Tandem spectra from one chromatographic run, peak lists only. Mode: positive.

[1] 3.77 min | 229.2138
strong (>30%): 114.066 115.024 116.054 155.063 187.170 211.139 212.149
medium (5-30%): 103.039 159.155 169.046 171.153 173.173 185.057 186.214

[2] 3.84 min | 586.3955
strong (>30%): 421.026 422.218 440.231 455.103 456.991 487.282 497.192 501.358 502.211 525.058 568.164 569.068
medium (5-30%): 394.183 577.617

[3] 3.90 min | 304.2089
strong (>30%): 272.113
medium (5-30%): 183.179 192.194 215.084 245.184 269.255 276.900 281.030 286.207 287.164
weak (<5%): 225.022 258.146 259.045 262.927

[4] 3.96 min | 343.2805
strong (>30%): 119.013 231.145 240.229 243.099 325.132 326.234
medium (5-30%): 101.082 199.001 269.227 273.144 287.003 298.150 306.038 313.149

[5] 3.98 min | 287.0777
strong (>30%): 177.002 269.161
medium (5-30%): 187.070 225.904 227.004 228.235 231.059 241.298 270.217
weak (<5%): 202.171 213.154 224.911 242.013 245.072

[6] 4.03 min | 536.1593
strong (>30%): 149.043 281.048 299.058 415.032
medium (5-30%): 147.064 167.054 221.081 223.061 326.961 341.014 344.973 359.024
weak (<5%): 225.040 239.092

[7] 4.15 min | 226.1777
strong (>30%): 163.146 167.152 180.173 208.167 226.176
medium (5-30%): 95.084 97.100 107.084 121.100 127.085 156.111 173.130 181.156 198.183

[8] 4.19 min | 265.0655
strong (>30%): 247.115
medium (5-30%): 149.044 153.022 167.147 205.131 206.154 207.089 220.039 229.143 233.218 247.981
weak (<5%): 164.103 165.104 177.185

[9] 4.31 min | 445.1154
strong (>30%): 429.058
medium (5-30%): 363.117 371.180 387.019 396.886 417.808 427.061 428.021 436.653
weak (<5%): 203.012 253.084 305.297 341.106 415.205

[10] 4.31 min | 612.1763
strong (>30%): 221.081 355.066 356.067 357.064
medium (5-30%): 149.043 223.077 281.048 283.044 285.006 287.004 299.059 301.056 402.975 417.030

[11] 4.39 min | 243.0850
strong (>30%): 225.092 226.182
medium (5-30%): 123.060 151.035 169.133 181.003 183.218 184.976 187.146 196.962 198.131 199.168 208.206 215.199

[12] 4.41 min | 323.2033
strong (>30%): 113.095 131.044 189.116 207.166 247.063 265.203 305.117
medium (5-30%): 135.097 210.991 262.931 277.146 287.194 291.124 305.996

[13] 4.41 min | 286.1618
strong (>30%): 177.065
medium (5-30%): 154.084 198.110 224.963 227.125
weak (<5%): 98.983 113.070 124.999 126.090 160.974 162.972 168.075 186.085 200.100

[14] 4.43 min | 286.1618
strong (>30%): 242.164 269.225
medium (5-30%): 154.072 168.086 177.115 198.064 225.995 227.084 244.200 251.093 254.110 258.199 268.119
weak (<5%): 252.086

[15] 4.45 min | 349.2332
strong (>30%): 233.103 247.135 331.120 332.246
medium (5-30%): 99.102 149.078 236.146 251.169 265.253 289.126 290.125 291.329 303.356 340.194

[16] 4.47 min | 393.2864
strong (>30%): 148.999 149.982 150.927 280.119 281.083 375.144
medium (5-30%): 113.147 168.100 263.116 282.974 335.202 357.220 376.217 385.027

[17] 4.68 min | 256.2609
strong (>30%): 159.087 238.159 239.166
medium (5-30%): 83.117 130.988 173.220 196.104 209.913 211.074 212.250 214.135 215.019 220.110 221.117

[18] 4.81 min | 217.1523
strong (>30%): 87.113 142.012 173.015 185.083 199.119
medium (5-30%): 103.021 154.976 157.147 168.197 175.999
weak (<5%): 111.008 117.049 182.130 200.050

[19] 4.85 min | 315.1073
strong (>30%): 117.061 269.195 297.099 298.235
medium (5-30%): 171.064 187.152 221.050 226.172 241.175 243.286 258.289 287.219 295.198 296.197

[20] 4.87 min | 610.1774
strong (>30%): 149.043 221.081 281.048 285.006 299.058 355.066 400.980
medium (5-30%): 225.039 239.092 266.996 326.960 344.973 415.030 418.989

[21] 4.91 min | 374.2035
strong (>30%): 304.163 356.199
medium (5-30%): 274.258 286.154 357.118
weak (<5%): 188.191 226.170 228.082 290.210 302.250 311.108 339.383 357.955 365.682

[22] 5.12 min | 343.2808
strong (>30%): 119.025 231.160 240.209 243.057 325.129
medium (5-30%): 101.124 282.290 282.957 285.153 287.148 299.097 301.091 326.247 333.891

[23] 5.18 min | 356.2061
strong (>30%): 250.152 286.128 316.855 356.206
medium (5-30%): 267.965 326.850
weak (<5%): 100.111 127.085 163.013 274.128 286.008 298.844 327.038 332.914

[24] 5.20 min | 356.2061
strong (>30%): 250.089 286.084
medium (5-30%): 274.181 311.142 320.290 338.097 339.097
weak (<5%): 269.109 293.115 295.197 296.139 296.990 321.146 340.159

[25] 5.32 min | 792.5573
strong (>30%): 607.612
medium (5-30%): 517.972 605.543 606.495 633.445 660.271 705.504 748.974 757.458 774.437 775.477
weak (<5%): 560.468 585.832 776.625

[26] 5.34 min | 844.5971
strong (>30%): 659.603
medium (5-30%): 562.392 660.416 746.603 757.748 784.690 808.615 826.672
weak (<5%): 411.347 456.182 493.471 564.249 679.450 756.190

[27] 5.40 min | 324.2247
strong (>30%): 212.115 254.113
medium (5-30%): 186.118 210.073 256.226 306.189
weak (<5%): 142.030 227.192 238.104 255.164 278.164 280.271 289.159 307.139

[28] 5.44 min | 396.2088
strong (>30%): 172.126 336.105 351.320 378.274 379.321
medium (5-30%): 268.125 318.125 319.303 326.105 331.829 352.040 360.155 361.276 364.347

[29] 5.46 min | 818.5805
strong (>30%): 633.682
medium (5-30%): 720.300 731.643 800.605
weak (<5%): 561.266 577.690 605.524 634.693 716.956 730.765 759.131 788.668 791.554 801.653

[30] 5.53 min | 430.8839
strong (>30%): 318.914 320.905
medium (5-30%): 208.911
weak (<5%): 210.940 320.214 321.734 343.143 373.084 375.229 413.266

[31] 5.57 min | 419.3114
strong (>30%): 127.084 275.011 293.127
medium (5-30%): 149.020 167.003 359.069 361.179 384.147 401.248 402.163
weak (<5%): 273.322 334.097 387.277 388.235

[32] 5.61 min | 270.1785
strong (>30%): 188.000 200.042
medium (5-30%): 252.134 253.188
weak (<5%): 156.056 200.982 210.158 211.124 225.079 234.177 235.158 238.101

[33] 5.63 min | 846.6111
strong (>30%): 661.731
medium (5-30%): 562.321 564.223 566.265 605.734 660.675 731.809 759.693 819.626 828.554
weak (<5%): 580.227 639.899 659.724 762.179

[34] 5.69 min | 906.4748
strong (>30%): 743.338
medium (5-30%): 671.449 689.445 707.446 725.477 888.537
weak (<5%): 341.012 429.129 569.484 653.547 663.355 744.062 819.522 844.614

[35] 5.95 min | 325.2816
strong (>30%): 243.204 244.207 325.281
medium (5-30%): 208.167 209.170 226.177 227.181 266.986
weak (<5%): 224.976 225.194 233.033 266.002 309.259 316.854

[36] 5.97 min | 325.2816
strong (>30%): 243.159 244.123 250.976 308.235 309.218
medium (5-30%): 175.144 183.210 227.257 265.178 265.975 281.060 281.932 294.293 299.071

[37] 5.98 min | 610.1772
strong (>30%): 355.066
medium (5-30%): 149.043 221.082 239.092 281.048 285.007 299.059 400.980 415.031
weak (<5%): 167.053 266.996 326.962 344.972 418.989

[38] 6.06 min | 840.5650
strong (>30%): 655.607 753.647
medium (5-30%): 208.006 556.354 632.317 633.662 649.051 656.348 742.747 754.947
weak (<5%): 515.354 619.793 795.075 822.688

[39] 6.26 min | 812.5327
strong (>30%): 207.918 605.659 627.554 714.662 725.599
medium (5-30%): 454.290 645.532 726.940 794.455
weak (<5%): 456.288 528.333 606.445 620.496 694.751

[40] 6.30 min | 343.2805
strong (>30%): 231.216 240.266 243.134 325.179
medium (5-30%): 101.062 118.970 258.132 279.705 283.152 299.165 301.153 301.891 308.238 326.196

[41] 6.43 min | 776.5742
strong (>30%): 591.583
medium (5-30%): 498.239 592.244 689.553 714.676 716.154 758.948
weak (<5%): 164.211 205.220 602.540 678.472 690.738 704.486 767.156

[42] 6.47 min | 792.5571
strong (>30%): 607.647
medium (5-30%): 605.745 606.624 684.787 705.840 729.620 749.225 770.700 774.457 775.130
weak (<5%): 519.505 584.965 757.489 784.433

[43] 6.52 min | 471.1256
strong (>30%): 453.159 454.244
medium (5-30%): 164.113 223.048 304.169 362.875 410.230 412.234 413.232 426.079 426.979 430.935 435.418 452.344

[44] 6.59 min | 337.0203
strong (>30%): 319.276
medium (5-30%): 112.147 203.117 219.011 246.146 261.104 274.307 277.104 279.071 292.995 295.175 301.273 318.364 320.083

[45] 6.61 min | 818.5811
strong (>30%): 633.654
medium (5-30%): 634.407 731.492 800.357
weak (<5%): 319.261 518.275 539.978 670.547 681.390 684.180 720.624 755.457 758.620 783.224

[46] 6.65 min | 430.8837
strong (>30%): 318.903 320.905
medium (5-30%): 208.977
weak (<5%): 210.923 319.865 342.978 372.998 404.030 413.140

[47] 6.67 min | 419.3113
strong (>30%): 149.022
medium (5-30%): 100.075 141.181 209.792 281.293 313.928 317.134 325.227 345.138 373.224 404.101 417.388

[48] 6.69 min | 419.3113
strong (>30%): 127.033 275.169 293.182
medium (5-30%): 148.974 274.134 383.753 384.357 401.202 402.198
weak (<5%): 355.943 360.223 361.107 374.129 389.161

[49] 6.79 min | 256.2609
strong (>30%): 238.117 239.123
medium (5-30%): 113.942 143.081 165.150 196.093 197.238 201.044 211.839 214.783 215.916 220.233 221.151 224.268

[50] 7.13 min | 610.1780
strong (>30%): 355.066
medium (5-30%): 149.043 221.082 239.092 266.996 281.048 285.006 299.058 400.980 415.033 418.989
weak (<5%): 167.054 344.973 489.045

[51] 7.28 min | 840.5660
strong (>30%): 655.628 753.639
medium (5-30%): 207.985 633.700 654.690 742.795 752.779 780.141 796.786 809.905 822.532 823.568
weak (<5%): 556.254 604.646

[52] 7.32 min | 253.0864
strong (>30%): 235.120
medium (5-30%): 193.098 195.079 207.172 210.983 217.158 221.125
weak (<5%): 123.144 125.127 167.167 175.082 177.100 179.149 197.189

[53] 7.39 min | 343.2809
strong (>30%): 105.032 240.229 320.851
medium (5-30%): 98.983 124.998 138.992 143.009 175.109 199.070 243.096 265.936 287.065 316.853 330.844

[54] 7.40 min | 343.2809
strong (>30%): 231.149 240.249 243.065 325.213
medium (5-30%): 119.052 223.158 225.080 269.038 283.037 287.195 297.151 299.197 301.273 326.390

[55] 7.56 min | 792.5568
strong (>30%): 607.573
medium (5-30%): 605.482 606.555 705.396 774.427
weak (<5%): 519.112 586.343 589.725 629.167 694.633 729.593 739.480 748.917 787.006

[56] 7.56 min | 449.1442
strong (>30%): 337.020 393.082 409.783
medium (5-30%): 128.951 163.050 260.989 279.797 318.850 320.853 358.895 360.891 405.213 416.467 449.149

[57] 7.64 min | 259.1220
strong (>30%): 203.033 241.048
medium (5-30%): 129.097 142.102 147.006 199.166 201.113 213.007 216.939 223.957 227.190 229.182 242.193 251.195

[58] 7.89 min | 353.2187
strong (>30%): 162.050 335.167
medium (5-30%): 244.178 336.201
weak (<5%): 156.093 190.129 243.307 293.055 294.088 307.332 309.091 317.161 322.224 325.152

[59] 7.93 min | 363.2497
strong (>30%): 247.075
medium (5-30%): 149.061 265.149 302.955 345.260
weak (<5%): 279.013 303.900 305.124 309.274 317.230 319.124 321.159 328.195 346.203

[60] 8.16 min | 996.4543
strong (>30%): 345.037 431.208 603.338 635.292 689.444 807.346 856.586 893.481 978.729 979.495
medium (5-30%): 445.303 463.246 517.309 585.203

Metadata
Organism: Homo sapiens
Acquired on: LTQ Orbitrap Velos
Preparation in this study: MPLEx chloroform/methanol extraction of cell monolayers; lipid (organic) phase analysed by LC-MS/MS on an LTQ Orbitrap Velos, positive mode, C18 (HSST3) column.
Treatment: pandemic H1N1 influenza virus (Cal04)
Extract: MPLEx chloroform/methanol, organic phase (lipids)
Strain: Calu-3
Material: cultured lung cells, lipid extract
Time: 12 h
Method: lipidomics LC-MS/MS, positive mode, C18 column, LTQ Orbitrap Velos
Title: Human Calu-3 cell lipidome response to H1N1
